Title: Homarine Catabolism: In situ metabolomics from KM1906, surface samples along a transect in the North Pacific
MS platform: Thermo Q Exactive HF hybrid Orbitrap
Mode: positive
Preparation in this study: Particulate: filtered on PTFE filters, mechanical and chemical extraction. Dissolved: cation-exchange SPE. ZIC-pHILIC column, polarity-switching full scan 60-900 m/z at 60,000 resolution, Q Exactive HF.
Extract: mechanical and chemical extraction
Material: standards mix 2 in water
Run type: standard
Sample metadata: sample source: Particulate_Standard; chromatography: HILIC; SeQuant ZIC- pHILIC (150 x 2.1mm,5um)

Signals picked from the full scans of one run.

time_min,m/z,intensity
0.08,91.055,1.4e5
0.08,101.060,9.5e4
0.08,81.071,7.7e4
0.08,99.045,6.3e4
0.08,115.076,6.3e4
0.09,144.138,1.7e5
0.09,71.050,1.4e5
0.09,159.140,1.1e5
0.09,273.127,9.1e4
0.09,82.066,8.6e4
0.11,169.122,5.2e4
0.11,128.107,4.9e4
0.11,127.112,4.7e4
0.11,143.107,4.3e4
0.11,153.091,4.1e4
0.12,110.060,5.3e4
0.14,286.117,1.7e5
0.14,382.130,1.2e5
0.14,136.022,1.1e5
0.14,89.080,8.9e4
0.14,241.060,7.7e4
0.14,288.113,5.1e4
0.14,117.114,4.7e4
0.14,142.004,4.5e4
0.14,128.954,4.2e4
0.14,132.121,3.1e4
0.15,363.088,1.8e5
0.15,452.173,7.4e4
0.15,423.157,6.8e4
0.15,286.213,4.2e4
0.15,452.296,4.1e4
0.15,368.098,4.0e4
0.17,312.229,5.7e4
0.17,141.983,4.7e4
0.17,149.014,4.6e4
0.17,144.077,4.2e4
0.17,270.038,3.7e4
0.17,270.148,3.5e4
0.17,186.953,3.1e4
0.17,62.983,3.1e4
0.17,381.384,2.8e4
0.18,354.099,1.7e5
0.18,108.081,9.9e4
0.18,358.201,9.6e4
0.18,388.212,6.7e4
0.18,273.254,4.9e4
0.18,164.971,3.4e4
0.18,196.081,3.2e4
0.18,211.108,2.9e4
0.20,289.249,9.0e4
0.20,382.083,4.2e4
0.20,384.359,3.7e4
0.22,428.276,2.8e4
0.23,95.050,7.4e4
0.23,371.327,3.8e4
0.25,436.343,8.4e4
0.26,708.512,6.9e4
0.26,130.065,4.9e4
0.26,432.388,3.7e4
0.28,117.103,3.1e4
0.30,342.108,9.5e4
0.30,191.128,3.2e4
0.31,431.385,1.1e5
0.31,709.516,2.8e4
0.33,86.061,1.8e5
0.33,149.117,4.2e4
0.33,427.141,3.0e4
0.42,157.170,4.4e4
0.44,73.066,6.3e4
0.44,338.056,3.9e4
0.44,142.052,2.8e4
0.46,102.092,1.8e5
0.46,209.013,6.3e4
0.46,339.088,4.5e4
0.47,141.114,8.7e4
0.47,680.481,3.7e4
0.49,91.055,9.1e4
0.50,234.134,2.9e4
0.55,198.128,3.1e4
0.56,95.050,5.6e4
0.56,243.207,2.9e4
0.56,178.123,2.8e4
0.67,288.290,4.1e4
0.67,60.058,2.9e4
0.72,88.113,8.7e4
0.72,127.073,8.5e4
0.72,123.056,4.5e4
0.74,112.062,1.8e5
0.74,96.056,5.8e4
0.74,120.056,5.0e4
0.74,325.081,4.5e4
0.74,144.081,3.3e4
0.74,84.056,3.1e4
0.74,70.041,2.8e4
0.75,227.212,4.9e4
0.77,86.061,1.8e5
0.77,139.988,1.1e5
0.77,475.298,4.1e4
0.77,170.118,3.4e4
0.77,125.082,3.3e4
